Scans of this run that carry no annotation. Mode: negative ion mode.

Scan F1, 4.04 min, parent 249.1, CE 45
113.8 100
126.1 92
114.0 91
220.3 90
122.8 83
102.4 81
121.8 79
126.4 71

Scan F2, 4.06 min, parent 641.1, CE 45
396.3 100
534.0 96
262.4 94
105.6 94
208.1 93
108.6 90
485.7 90
310.2 88
366.0 87
387.4 87
331.0 86
354.7 85
543.1 85
262.2 84
510.3 83
107.9 82
111.9 82
102.9 79
409.5 78
276.2 77

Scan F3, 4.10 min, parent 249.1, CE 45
203.6 100
144.1 84
210.4 66
112.3 63

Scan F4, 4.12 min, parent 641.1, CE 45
155.4 100
271.5 90
408.2 88
132.7 86
358.9 80
115.0 76
142.2 74
232.9 74
130.3 72
115.3 69
120.2 69
238.2 69
106.9 62

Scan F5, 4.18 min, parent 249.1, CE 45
168.1 100
206.0 94
222.3 93
156.2 91
233.3 90
143.6 88
120.2 88
114.9 83
106.7 76

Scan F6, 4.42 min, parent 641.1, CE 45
133.2 100
151.9 83
100.8 82
279.4 80
145.8 78
188.1 78
557.7 77
327.2 74
153.6 72
181.6 70
567.2 69
359.3 66
496.1 66
134.5 65
109.8 61

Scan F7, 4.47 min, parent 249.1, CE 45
249.1 100
238.5 60
205.4 54
145.5 53
231.5 52
243.8 50
233.0 50
217.9 49
211.9 49
192.9 48
136.0 47
220.4 44

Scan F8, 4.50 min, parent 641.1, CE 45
376.5 100
153.8 91
106.2 90
304.0 88
421.7 88
157.8 88
298.3 86
528.5 85
289.6 84
119.4 83
179.5 80
229.7 79
147.9 77
403.8 76
637.4 71

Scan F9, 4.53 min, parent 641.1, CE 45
220.4 100
281.7 100
547.6 96
139.1 95
271.3 94
104.0 92
246.0 91
114.5 89
437.8 88
110.5 88
229.2 80

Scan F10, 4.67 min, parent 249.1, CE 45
249.1 100
111.0 46
120.4 45
201.1 44
127.8 44
226.1 42
116.9 41
160.2 40
112.8 40
102.9 38
127.7 37

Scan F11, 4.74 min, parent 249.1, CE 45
137.7 100
156.2 97
226.0 93
115.6 88

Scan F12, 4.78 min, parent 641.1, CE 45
304.6 100
108.1 94
134.7 87
405.2 84
100.6 82
402.7 81
128.6 77
110.1 74
317.7 67

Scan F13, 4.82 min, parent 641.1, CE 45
203.8 100
493.5 91
514.2 91
168.6 88
317.4 86
529.2 85
192.0 84
140.6 84
133.5 81
188.6 79
253.2 79
335.2 79
208.7 79
108.7 76
403.2 75
122.0 71
215.0 71
123.3 70

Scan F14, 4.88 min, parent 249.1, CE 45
166.5 100
238.4 95
119.0 86
138.1 86
107.0 82
157.5 81
209.0 79
124.3 77
229.1 76
102.3 72

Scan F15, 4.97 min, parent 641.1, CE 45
250.1 100
273.4 97
299.8 95
115.1 94
280.0 94
120.6 92
126.9 91
158.3 91
206.1 91
400.6 91
105.1 90
145.0 90
253.5 88
206.8 88
340.8 87
158.9 87
325.1 87
150.4 86
639.4 81
109.8 81
105.7 80

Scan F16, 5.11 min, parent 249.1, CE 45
249.1 100
190.7 38
135.8 38
116.7 35
137.4 35
236.9 35
161.2 33
108.3 32
109.2 31
155.2 30

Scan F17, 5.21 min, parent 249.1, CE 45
123.4 100
224.6 88
140.1 86
179.4 84
112.3 73
172.6 72
183.4 70

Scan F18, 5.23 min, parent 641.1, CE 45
103.3 100
203.5 77
168.6 73
427.0 68
141.0 68
143.6 67
586.3 67
214.9 64
120.7 62
140.9 62
236.2 61
191.1 60
122.9 57
280.8 55

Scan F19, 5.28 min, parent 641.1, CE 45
154.3 100
309.8 94
299.8 94
178.7 85
143.3 84
275.8 84
113.8 80
235.3 80
125.9 80
404.3 79
543.1 79
523.7 78
178.1 77
192.5 76
194.7 74

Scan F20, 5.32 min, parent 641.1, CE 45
301.1 100
331.9 89
339.9 82
123.4 77
610.1 76
101.6 75
321.5 75
588.8 75
629.7 73
205.5 73
172.5 73
253.7 72
402.1 71
184.6 71
109.6 71
620.7 70
269.8 69

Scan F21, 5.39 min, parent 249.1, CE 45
146.1 100
131.2 98
146.7 97
134.2 97
122.8 95
116.8 92
217.4 90
101.8 85

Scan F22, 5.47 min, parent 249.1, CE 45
242.4 100
147.6 98
111.6 92
176.8 91
230.1 89
110.3 87

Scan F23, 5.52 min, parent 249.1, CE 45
107.3 100
249.1 100
146.2 89
177.8 87
171.9 85
103.4 84
226.1 82
178.7 80
151.6 80
112.8 79
103.1 78
141.4 77

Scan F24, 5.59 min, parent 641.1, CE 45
347.6 100
177.9 98
103.1 96
388.9 95
120.4 91
322.6 90
136.6 89
435.0 88
402.6 86
137.6 85
261.0 84
124.2 81
190.9 80
387.9 80
109.0 80
137.6 80
131.8 77
180.2 77
316.0 77
106.0 76
144.0 73
107.8 71

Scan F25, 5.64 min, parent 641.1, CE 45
499.6 100
247.9 98
182.5 95
105.2 87
390.0 86
408.2 86
592.0 85
127.9 84
106.8 83
469.8 83
443.0 82
165.7 80
529.1 80
588.1 79
124.8 75
277.9 73

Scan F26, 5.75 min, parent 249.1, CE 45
130.3 100
113.6 98
102.6 97
206.9 95
184.5 90
132.9 88
189.6 83
132.8 76

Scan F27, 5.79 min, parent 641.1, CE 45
121.6 100
151.6 98
631.2 94
409.4 93
181.2 91
433.6 91
168.0 90
137.1 89
372.9 86
149.7 85
160.1 85
427.5 83
147.7 83
217.7 82
464.2 81
421.2 81
114.0 80
274.0 80
339.9 80
162.3 79
274.0 74
347.3 70

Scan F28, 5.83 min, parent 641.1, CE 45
251.6 100
501.3 96
117.0 95
402.9 94
164.6 88
246.2 86
513.6 85
241.8 83
109.8 83
120.7 76
219.4 71

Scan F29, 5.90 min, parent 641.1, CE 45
102.2 100
426.6 86
192.9 83
122.0 80
384.0 80
585.9 78
304.4 78
522.5 78
105.4 77
145.2 77
215.4 76
179.6 75
160.3 73
258.8 72
123.2 72
194.6 69
429.3 69
109.2 68
349.2 68
150.8 64

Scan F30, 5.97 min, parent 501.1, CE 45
501.1 100
363.8 38
298.3 37
395.0 36
143.3 33
106.3 33
125.3 32
191.1 31
185.9 31
285.6 31
183.7 29
111.3 28
241.2 28
384.0 27
115.2 26

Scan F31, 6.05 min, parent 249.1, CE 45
236.9 100
233.6 94
177.1 84
124.2 77
105.8 77
117.5 74
145.9 74
105.3 72

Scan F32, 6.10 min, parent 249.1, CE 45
249.1 100
136.3 54
143.6 42
111.1 40
101.0 40
207.5 38

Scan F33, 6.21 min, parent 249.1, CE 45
198.3 100
114.7 95
198.0 94
241.6 91
163.1 88
114.6 88
166.6 85
110.1 84
105.4 84

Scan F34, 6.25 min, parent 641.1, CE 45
255.5 100
138.2 98
274.6 98
303.6 92
217.9 90
170.5 89
383.3 88
603.5 88
271.0 86
331.6 85
127.5 85
389.2 84
282.4 83
258.6 82

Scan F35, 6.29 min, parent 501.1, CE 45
501.1 100
104.8 56
372.3 55
153.7 54
294.9 53
453.0 51
417.4 50
396.9 50
283.1 49
227.5 49
213.8 48
366.6 48
208.9 47
146.2 45
105.6 42

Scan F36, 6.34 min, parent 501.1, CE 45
501.1 100
164.0 32
403.7 27
489.2 27
496.0 27
103.6 26
157.5 25
350.5 25
177.2 25
176.6 23
401.2 23
187.0 23
126.6 23
124.2 23
237.5 23

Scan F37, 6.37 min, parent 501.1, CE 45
501.1 100
139.3 52
152.7 48
262.8 46
127.9 46
141.2 46
244.4 46
194.1 46
291.6 45
230.2 45
140.3 45
326.5 45
268.9 44
176.5 43
137.6 42
129.4 41
288.4 40

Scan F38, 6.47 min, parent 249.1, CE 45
249.1 100
211.9 50
130.6 49
137.5 48
182.5 48
195.6 44

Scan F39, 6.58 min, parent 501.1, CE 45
501.1 100
216.4 23
263.3 22
310.3 21
213.4 21
124.5 20
260.9 20
149.7 20
123.4 19
209.7 19
135.6 19
106.5 19
161.3 18
128.3 17
468.8 17

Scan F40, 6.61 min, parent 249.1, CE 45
236.8 100
109.5 90
225.6 83
224.9 80
179.1 79
182.3 78
209.4 77
180.3 69

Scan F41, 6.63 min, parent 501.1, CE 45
501.1 100
109.8 44
160.8 39
125.7 38
166.9 37
112.0 36
140.5 34
149.6 33
195.1 33
199.6 32
268.4 31
111.5 31

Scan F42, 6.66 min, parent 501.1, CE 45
501.1 100
123.2 32
158.6 30
236.8 30
174.0 29
300.2 28
388.1 28
205.2 28
432.4 28
348.9 27
205.9 27
267.8 27
173.0 26
108.1 26
149.3 25

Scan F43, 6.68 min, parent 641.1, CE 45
261.7 100
116.8 96
153.2 91
102.8 87
431.3 86
150.3 85
624.3 81
206.4 79
185.4 76
198.8 72
191.6 68

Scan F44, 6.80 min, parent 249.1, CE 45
170.6 100
187.3 96
223.4 95
196.4 94
105.2 84
111.8 82
139.7 80
183.9 73

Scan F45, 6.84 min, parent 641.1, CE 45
109.9 100
247.0 96
344.6 93
379.2 87
262.3 86
175.8 86
299.9 85
102.7 82
455.4 81
223.8 81
523.2 78
585.8 78
133.8 77
213.8 75
276.1 75
378.6 72

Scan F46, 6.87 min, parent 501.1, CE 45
501.1 100
285.7 38
145.4 37
482.6 36
357.2 36
282.5 35
401.3 35
219.9 32
120.4 31

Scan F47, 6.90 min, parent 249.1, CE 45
124.5 100
203.1 100
103.3 97
101.6 93
189.6 87
180.0 86
222.1 86
165.1 82
223.0 77
206.9 76
175.5 75
159.7 72

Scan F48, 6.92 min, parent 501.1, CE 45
501.1 100
379.1 22
110.2 22
349.4 22
177.6 22
479.0 22
139.0 21
171.6 21
111.5 21
217.6 21
333.4 21
139.3 21
125.1 21
421.7 21
391.2 20
379.2 20
223.3 20
156.0 20
119.8 20
137.0 19

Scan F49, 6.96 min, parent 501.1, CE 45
501.1 100
395.5 25
177.2 24
201.8 24
324.6 22
221.0 21
126.9 21
166.8 21
343.3 21
185.0 20
224.6 20
267.1 20
229.5 20
187.4 20
235.6 20
111.6 19
143.0 19
112.7 19
149.6 19
118.4 19
202.0 18
109.1 18

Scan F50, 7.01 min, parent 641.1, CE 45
383.3 100
165.4 94
402.0 91
205.0 91
524.7 89
225.0 89
190.7 87
202.8 85
385.7 81
332.6 79
107.4 78
111.8 78
121.4 78
241.0 78
118.1 72

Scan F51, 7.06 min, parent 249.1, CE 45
168.6 100
182.8 100
126.1 98
211.8 94
194.5 88
124.7 87
157.8 79
144.5 78

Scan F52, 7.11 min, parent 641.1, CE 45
506.5 100
434.8 85
113.2 83
117.7 82
166.9 81
182.6 80
141.9 80
191.4 77
275.1 75
279.1 74
190.1 72
126.8 71
134.8 71
140.5 71
188.3 66
126.4 62

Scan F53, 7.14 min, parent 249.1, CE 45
249.1 100
137.8 53
146.6 51
172.5 47
198.1 47
113.9 46
182.6 45
101.8 44
109.2 44
207.7 42
153.8 40
123.1 39
104.4 39
128.6 37

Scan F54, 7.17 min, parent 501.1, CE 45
501.1 100
132.1 22
384.4 22
327.3 21
484.6 21
103.6 20
104.0 20
411.4 19
339.1 19
304.1 19
257.6 18

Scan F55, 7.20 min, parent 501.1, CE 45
501.1 100
220.5 19
148.5 19
316.7 18
290.5 18
129.6 18
159.5 17
303.8 16
228.3 16
464.0 15
331.0 15
406.8 15
331.3 14

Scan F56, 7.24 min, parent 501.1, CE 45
501.1 100
470.4 17
243.9 16
144.3 15
224.7 15
122.7 15
331.5 14
243.8 14
146.1 14
121.4 14
273.6 14
226.9 14
265.2 14
460.8 14
435.7 13
120.3 13
365.8 13
142.0 13
105.9 13
174.5 12
330.7 12
113.6 12

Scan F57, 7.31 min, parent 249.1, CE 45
242.6 100
116.6 91
158.2 88
119.2 86
229.1 85
197.2 84
131.1 81
131.6 81
187.2 80
110.5 79
105.0 77

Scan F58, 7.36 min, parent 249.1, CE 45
244.0 100
187.9 97
177.2 94
215.0 93
228.1 88
125.2 87
128.0 82
103.1 75

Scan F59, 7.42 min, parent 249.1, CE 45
249.1 100
124.1 54
155.0 47
215.2 43
102.7 40
246.9 38
109.9 38
216.5 37

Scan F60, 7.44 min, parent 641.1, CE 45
293.8 100
459.9 95
285.2 92
137.7 90
391.5 90
118.4 87
564.3 86
161.1 84
141.1 76
173.3 75
102.8 71

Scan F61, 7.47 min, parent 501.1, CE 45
501.1 100
106.9 34
365.3 30
164.7 29
445.4 28
460.8 26
151.9 26
147.0 25
117.0 25
163.5 25
319.5 24
182.2 24
153.9 24
245.5 23
442.6 23

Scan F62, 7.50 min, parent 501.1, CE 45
501.1 100
124.6 32
222.1 30
341.6 30
354.3 30
157.5 29
343.2 28
142.1 27
141.0 27
256.9 26
171.5 26
143.0 26
240.1 26
160.5 26
101.0 25
112.4 24

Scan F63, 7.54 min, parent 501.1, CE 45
501.1 100
116.8 20
195.8 18
132.2 18
111.8 18
145.3 17
432.0 17
124.7 17
126.7 17
147.5 16
394.1 16
394.1 14

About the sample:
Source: Hevea guianensis
MS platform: Thermo LTQ XL
Study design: Latex lipidomes of six Hevea species and varieties were compared to find lipid differences that may underlie latex properties. H. brasiliensis was compared with related Hevea species, using three biological replicates per sample.
Material: latex
Method: negative mode, reversed phase C18
Sample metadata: chromatography: Reversed phase; CERI L-column3 C18 Metal-Free column (100 x 2mm, 2µm)
Dataset: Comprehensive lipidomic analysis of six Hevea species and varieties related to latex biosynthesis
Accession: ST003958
